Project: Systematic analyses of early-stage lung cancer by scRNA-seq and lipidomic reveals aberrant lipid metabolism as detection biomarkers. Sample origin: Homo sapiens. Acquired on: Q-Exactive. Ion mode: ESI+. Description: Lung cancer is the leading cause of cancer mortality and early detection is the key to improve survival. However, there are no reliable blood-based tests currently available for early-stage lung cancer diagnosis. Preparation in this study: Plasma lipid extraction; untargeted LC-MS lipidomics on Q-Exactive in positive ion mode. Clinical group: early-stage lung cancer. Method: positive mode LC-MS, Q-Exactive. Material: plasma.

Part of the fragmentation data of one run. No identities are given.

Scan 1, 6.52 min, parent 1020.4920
20-100%	184.074
0-20%	845.629 185.077 125.000 104.108 98.984 91.932 86.097 71.074

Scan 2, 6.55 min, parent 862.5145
20-100%	184.074
0-20%	862.514 185.077 125.000 104.108 91.929 86.097 71.074 60.082

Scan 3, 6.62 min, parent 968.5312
20-100%	184.074 86.097
0-20%	968.541 297.763 185.079 134.984 125.000 112.860 104.108 91.930

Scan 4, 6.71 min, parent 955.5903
20-100%	955.593 184.074
0-20%	677.405 369.205 301.178 219.175 185.077 125.000 91.931 86.097

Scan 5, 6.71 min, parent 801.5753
20-100%	443.269 359.247 341.237 323.226
0-20%	444.271 415.275 397.263 360.250 342.241 149.012

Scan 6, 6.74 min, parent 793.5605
20-100%	359.247 342.241 341.237 184.074
0-20%	756.568 415.274 360.252 323.226 125.000 86.097

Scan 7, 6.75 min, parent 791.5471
20-100%	359.247 341.237 323.226 184.074
0-20%	755.572 681.536 433.239 415.273 397.263 342.240

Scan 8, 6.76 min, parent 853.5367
20-100%	495.231 341.236 246.980 228.969
0-20%	496.234 359.246 323.227 184.074 149.012 91.932

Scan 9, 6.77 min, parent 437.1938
20-100%	437.193
0-20%	328.921 327.266 280.146 194.006 182.947 118.086 89.060 67.055 59.061

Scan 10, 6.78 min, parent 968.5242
20-100%	184.074 86.097
0-20%	968.531 185.077 125.000 104.108 91.930 71.074

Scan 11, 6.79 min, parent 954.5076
20-100%	184.074 86.097
0-20%	954.518 918.528 185.077 125.000 104.108 98.985 91.933 71.074

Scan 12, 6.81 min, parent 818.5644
20-100%	460.258 359.247 341.237 323.224
0-20%	461.262 397.264 360.251 342.242 184.074 91.929

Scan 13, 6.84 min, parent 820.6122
20-100%	184.074
0-20%	802.592 784.588 461.262 460.258 342.238 341.238 125.000 104.108 86.097

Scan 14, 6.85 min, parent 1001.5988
20-100%	643.293 184.074
0-20%	644.298 381.299 260.173 259.170 203.107 125.001 91.934 86.097

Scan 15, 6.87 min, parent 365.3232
20-100%	365.324
0-20%	347.312 221.132 99.064 91.996 91.932 88.113 81.053 72.889 63.043

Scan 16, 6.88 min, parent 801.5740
20-100%	443.268 359.247 341.237 323.226
0-20%	755.573 663.526 444.271 415.273 397.264 342.240

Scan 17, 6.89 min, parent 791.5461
20-100%	359.247 341.237 323.226 184.074
0-20%	755.572 681.533 433.239 415.273 397.262 342.240

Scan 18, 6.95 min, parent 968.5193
20-100%	184.074 86.097
0-20%	968.532 932.538 185.077 125.000 104.108 98.985 91.933 71.074

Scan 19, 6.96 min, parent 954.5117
20-100%	184.074 86.097
0-20%	954.514 212.238 185.078 125.001 91.930

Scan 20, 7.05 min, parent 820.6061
20-100%	184.074
0-20%	802.599 784.589 673.018 401.397 125.000 104.107 91.930 86.097 59.061

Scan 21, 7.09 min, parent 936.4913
20-100%	184.074 86.097
0-20%	936.489 434.986 188.921 185.077 125.000 104.108 91.930

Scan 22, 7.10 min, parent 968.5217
20-100%	184.074 86.097
0-20%	968.511 932.525 287.722 185.078 165.979 125.000 91.931

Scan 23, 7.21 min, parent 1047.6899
20-100%	184.074 86.097
0-20%	632.072 180.205 125.000 97.071 91.930

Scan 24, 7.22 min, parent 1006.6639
20-100%	765.384 709.323 653.258 377.196 321.135 219.175 184.073 163.112 107.050 86.097

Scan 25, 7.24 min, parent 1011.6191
20-100%	1011.621 219.174 184.074
0-20%	901.342 646.921 256.901 125.001 91.932

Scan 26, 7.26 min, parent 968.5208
20-100%	184.074
0-20%	932.532 866.847 684.539 438.049 185.077 125.000 91.929 86.097

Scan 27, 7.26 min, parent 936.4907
20-100%	184.074 86.097
0-20%	936.492 811.732 504.743 340.051 185.077 148.089 125.000 91.934

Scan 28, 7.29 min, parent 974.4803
20-100%	184.074 86.097
0-20%	974.480 938.508 663.872 344.755 312.019 185.077 125.000 91.932

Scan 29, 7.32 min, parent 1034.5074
20-100%	184.074 86.097
0-20%	1034.509 962.600 559.028 369.145 185.077 125.000 104.107 91.931

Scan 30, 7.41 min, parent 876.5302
20-100%	184.074
0-20%	876.529 685.765 635.101 248.063 147.082 125.000 104.107 91.934 86.097
